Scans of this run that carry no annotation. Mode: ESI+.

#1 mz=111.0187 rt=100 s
mass        abundance %
79.014      53
83.048      49
87.009      52
88.022      100
91.010      54
92.013      26
98.007      16
98.881      18
99.017      82
100.013     50
100.032     52
100.957     50
102.039     37
108.958     28
109.041     65

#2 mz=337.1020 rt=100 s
mass        abundance %
95.062      38
105.067     22
118.063     27
136.069     23
163.111     23
183.101     27
183.872     29
188.062     32
203.063     29
203.975     22
204.040     36
205.088     26
219.176     29
223.093     36
225.103     23
239.232     38
240.842     32
259.086     37
261.915     20
305.040     32
305.687     23
310.900     30
311.111     27
311.193     33
313.358     35
314.024     15
315.034     22
317.720     39
319.138     31
319.280     17
320.166     23
321.321     21
329.206     26
334.722     22
335.170     28
337.106     100

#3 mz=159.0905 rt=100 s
mass        abundance %
97.971      43
100.930     35
107.988     44
115.044     42
115.113     36
118.067     38
121.898     51
129.959     29
131.975     43
133.974     34
141.092     70
141.955     31
145.031     46
157.096     40
159.090     100

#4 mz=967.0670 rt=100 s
mass        abundance %
193.123     25
229.918     24
247.923     26
263.936     25
299.028     19
324.930     18
341.933     28
362.060     30
433.922     19
451.978     22
454.928     23
458.948     22
473.953     26
485.588     21
510.939     18
526.006     22
569.222     29
592.697     18
651.996     24
659.094     22
674.025     20
677.991     23
679.150     24
717.566     22
770.012     21
789.971     19
830.593     29
843.855     24
891.101     22
921.947     30
922.010     100
922.966     29
923.031     23
924.040     25
927.516     20
964.641     23

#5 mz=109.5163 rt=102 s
mass        abundance %
79.014      88
87.001      79
88.001      72
97.026      89
99.016      100

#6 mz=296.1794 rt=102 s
mass        abundance %
94.073      28
95.079      26
103.053     26
115.072     25
117.955     31
120.079     35
135.969     18
158.922     33
160.986     21
167.088     6
177.160     27
183.097     100
183.122     24
184.102     27
185.107     23
210.080     45
235.055     21
237.125     22
244.998     11
247.077     25
251.101     33
254.173     45
257.249     58
260.163     19
270.079     24
273.024     32
274.150     6
275.816     12
278.035     23
285.172     32
287.071     14
296.179     16

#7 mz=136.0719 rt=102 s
mass        abundance %
118.945     16
134.043     20
136.072     100

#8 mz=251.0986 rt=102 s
mass        abundance %
125.058     13
129.044     13
135.084     10
152.035     19
157.101     20
159.108     13
184.107     17
187.920     17
204.114     16
205.028     16
216.058     6
225.228     14
229.001     22
233.103     16
233.894     14
234.147     14
239.057     13
240.996     14
241.089     19
245.092     5
248.011     18
249.150     10
251.099     100

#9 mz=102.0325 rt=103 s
mass        abundance %
79.017      48
80.022      12
82.023      8
84.962      9
88.023      100
91.025      10
91.920      3
97.030      27
98.005      6
100.033     10

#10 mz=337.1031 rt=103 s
mass        abundance %
188.081     57
190.972     4
197.949     39
201.021     43
214.071     22
223.089     64
225.115     71
227.078     41
239.128     39
261.121     39
271.130     27
289.233     19
295.163     30
296.015     39
297.002     37
313.207     48
314.218     36
315.048     30
335.305     15
337.100     100

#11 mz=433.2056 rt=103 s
mass        abundance %
139.959     19
160.083     14
170.057     15
188.071     100
189.043     26
189.071     14
205.100     36
206.112     16
222.055     28
222.979     23
235.098     16
251.155     11
295.204     21
302.037     17
307.202     11
328.200     11
342.253     21
359.030     22
371.789     5
385.213     13
388.246     18
413.057     17
415.942     15

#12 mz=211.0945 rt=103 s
mass        abundance %
89.057      25
97.991      49
105.065     39
109.099     26
118.943     43
122.034     42
125.983     69
143.995     100
145.956     40
147.078     53
152.056     21
167.006     35
169.090     46
170.130     38
177.993     49
181.220     18
183.101     21
185.029     27
186.967     35
192.827     21
193.104     51
195.025     51
200.037     55

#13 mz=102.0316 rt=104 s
mass        abundance %
79.017      100
82.021      16
84.959      19
87.949      6
88.022      75
88.879      6
89.048      4
91.026      15
91.057      3
97.027      55
100.027     16

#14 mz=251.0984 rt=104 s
mass        abundance %
81.030      26
96.997      30
98.070      29
105.073     33
115.953     22
126.095     35
136.071     30
146.059     22
152.026     32
160.058     37
173.065     31
180.880     3
186.070     35
191.035     22
192.941     34
195.100     33
211.979     9
215.030     21
229.079     25
230.002     35
233.137     21
233.979     30
248.086     31
251.100     100

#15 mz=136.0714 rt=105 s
mass        abundance %
115.023     20
117.959     29
126.041     15
136.072     100

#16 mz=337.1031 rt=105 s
mass        abundance %
123.080     16
155.002     24
171.941     2
181.019     15
182.084     18
183.076     21
190.087     16
193.965     21
203.109     22
204.032     17
210.969     21
217.048     34
237.030     14
247.989     25
248.926     23
253.022     13
257.039     15
269.830     6
279.071     22
279.125     21
293.145     16
295.019     14
335.144     19
335.174     20
337.107     100

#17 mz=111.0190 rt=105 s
mass        abundance %
88.021      100
92.114      47
97.029      82
99.016      86
100.019     96
109.036     89
109.112     47

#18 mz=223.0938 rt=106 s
mass        abundance %
97.059      23
97.100      24
97.971      18
106.040     11
113.967     19
130.998     19
141.052     17
142.975     18
156.079     26
157.083     10
161.130     26
163.111     25
168.865     17
183.101     20
190.950     14
200.074     21
202.013     12
202.964     30
209.137     21
211.044     20
217.074     22
223.095     100

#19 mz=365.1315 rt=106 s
mass        abundance %
160.078     29
186.012     40
205.097     77
213.038     17
215.056     23
221.087     30
232.951     28
233.082     27
241.052     36
241.073     22
253.127     32
264.133     40
268.009     26
273.145     28
277.123     20
283.032     19
292.862     19
304.220     37
309.180     33
321.121     22
322.131     23
339.211     25
343.410     10
347.016     21
365.132     100

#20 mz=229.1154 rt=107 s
mass        abundance %
84.042      39
95.083      41
116.070     27
117.075     39
117.948     40
118.000     17
118.085     100
129.968     24
132.096     31
138.101     21
143.995     44
158.954     31
165.003     42
165.115     9
166.112     41
167.083     37
175.037     48
176.147     38
183.113     95
184.119     40
186.076     46
186.956     44
187.037     44
188.978     33
191.944     39
196.127     46
204.959     29
205.786     17
206.126     25
209.979     40
211.134     27
212.136     30
221.226     31
226.874     33

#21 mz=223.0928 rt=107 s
mass        abundance %
88.040      23
97.969      28
123.109     21
125.098     13
131.084     18
132.098     26
132.985     17
138.974     25
139.964     26
141.956     8
154.982     33
155.067     28
156.986     25
173.123     20
175.045     36
181.089     20
182.979     18
184.131     35
185.077     24
185.888     22
187.073     31
198.136     41
200.950     21
204.908     21
214.015     13
223.094     100

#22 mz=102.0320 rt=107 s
mass        abundance %
78.988      6
79.016      67
79.082      11
80.013      14
82.021      7
82.119      3
84.960      8
84.977      6
87.042      3
87.950      7
88.023      100
88.098      4
89.029      12
91.024      9
92.000      8
97.028      43
100.033     8

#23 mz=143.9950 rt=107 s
mass        abundance %
74.946      33
81.071      42
84.957      100
85.059      50
97.098      53
100.984     27
104.011     67
115.996     35
125.096     55
125.986     100
128.015     45
133.033     55
134.020     34
143.995     42

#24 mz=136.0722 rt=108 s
mass        abundance %
93.066      25
111.072     30
116.095     26
124.027     35
126.032     9
133.061     33
136.075     100

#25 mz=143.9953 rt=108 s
mass        abundance %
84.958      97
88.884      46
102.998     14
104.009     35
107.082     39
109.099     44
116.974     54
122.018     100
124.991     52
125.093     44
125.983     79
126.050     24
126.984     46
141.984     51
143.994     93

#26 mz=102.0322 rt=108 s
mass        abundance %
79.016      100
83.925      10
88.023      57
88.059      4
100.026     14

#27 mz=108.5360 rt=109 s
mass        abundance %
86.501      26
89.501      19
97.026      28
97.513      27
98.511      100
98.563      8
100.142     23
100.509     38
100.593     31

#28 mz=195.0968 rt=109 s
mass        abundance %
118.083     35
120.020     11
134.911     59
134.961     47
136.071     100
153.954     54
154.963     38
161.957     10
163.073     42
181.068     56

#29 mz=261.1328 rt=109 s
mass        abundance %
84.044      6
86.095      9
130.048     6
132.101     24
138.066     7
152.107     9
160.986     4
169.023     7
169.111     6
185.015     4
189.164     8
198.055     5
201.080     8
206.084     7
209.034     3
215.050     5
236.948     7
237.027     3
237.116     7
237.957     3
237.987     9
242.175     8
244.118     13
245.124     6
245.292     4
254.935     5
261.133     100

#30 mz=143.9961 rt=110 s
mass        abundance %
83.085      52
84.958      87
85.961      36
98.101      33
98.961      30
102.964     32
104.006     50
122.020     58
125.986     89
126.963     39
130.998     41
143.993     100

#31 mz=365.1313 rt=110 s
mass        abundance %
99.109      27
173.991     20
181.076     17
181.896     25
203.030     31
205.079     27
205.099     20
206.081     25
211.082     19
219.109     25
223.107     22
239.143     23
250.150     24
251.067     31
252.074     20
255.012     32
263.073     18
274.064     23
281.180     28
289.149     19
296.094     22
299.201     20
301.111     17
303.142     17
304.116     22
305.054     22
305.249     21
307.052     20
316.895     17
319.117     19
321.121     30
341.657     34
345.975     31
358.992     22
363.186     27
365.134     100

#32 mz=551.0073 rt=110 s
mass        abundance %
115.962     100
116.987     31
117.957     46
181.105     46
184.957     51
207.065     45
209.025     30
219.869     36
237.129     47
239.100     32
251.922     44
259.945     44
299.921     45
303.142     28
319.933     42
328.968     35
360.858     47
365.127     24
410.868     37
416.153     42
449.064     38
452.300     32
453.961     41
467.154     24
483.954     50
489.077     25
509.991     47
527.000     40
528.000     65
529.504     62
532.201     42
533.013     36
536.998     57
537.489     31
539.498     42
546.938     34

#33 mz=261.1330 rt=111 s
mass        abundance %
86.096      13
88.038      5
115.089     1
120.076     5
130.052     6
132.099     17
132.133     7
144.100     5
157.081     4
167.080     6
169.085     6
170.065     2
172.085     3
188.073     9
203.072     1
205.096     9
208.134     3
215.056     4
222.002     7
225.150     6
236.963     4
243.024     4
243.130     5
244.121     5
244.167     6
245.117     5
257.244     4
261.131     100

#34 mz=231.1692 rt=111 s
mass        abundance %
84.960      41
101.110     49
128.947     31
132.101     42
134.991     21
147.953     50
162.013     53
165.955     33
169.093     34
169.145     30
176.980     52
178.086     33
189.133     40
192.029     20
216.978     36
231.168     100

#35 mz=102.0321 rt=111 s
mass        abundance %
79.018      58
81.019      7
82.019      15
84.956      8
88.022      100
90.907      7
97.028      34
98.009      7
100.033     10

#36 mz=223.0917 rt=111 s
mass        abundance %
97.967      20
99.038      23
120.081     25
122.023     19
141.935     15
141.958     28
159.975     31
160.988     19
169.018     26
178.009     27
180.946     29
182.084     30
182.988     29
189.130     31
196.919     24
200.035     29
207.099     27
219.147     29
220.046     27
223.093     100

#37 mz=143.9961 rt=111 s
mass        abundance %
84.960      100
85.074      14
102.974     38
104.011     40
116.978     47
117.047     21
122.023     34
125.099     36
125.984     62
133.047     37

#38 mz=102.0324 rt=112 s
mass        abundance %
76.009      8
79.017      45
79.069      6
84.955      8
88.023      100
89.961      7
90.886      3
91.024      20
92.049      6
94.994      10
97.027      43
97.075      3
100.031     13

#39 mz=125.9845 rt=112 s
mass        abundance %
79.016      14
84.958      100
85.961      19
115.032     20
124.047     24
125.982     30

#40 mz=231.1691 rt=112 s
mass        abundance %
113.960     14
116.069     18
117.053     27
118.033     13
132.104     28
136.929     23
158.960     17
161.029     17
161.970     24
165.961     21
173.000     25
176.983     16
185.115     23
185.146     17
186.116     28
186.167     9
189.030     8
196.133     26
204.934     18
204.994     20
210.005     23
231.171     100

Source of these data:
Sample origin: Homo sapiens
Acquired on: maXis
Method: maXis Impact, ESI positive
Time: 4 months after first collection (Time2)
Extract: ethanol-water (1:1)
Material: hand skin swab
Dataset: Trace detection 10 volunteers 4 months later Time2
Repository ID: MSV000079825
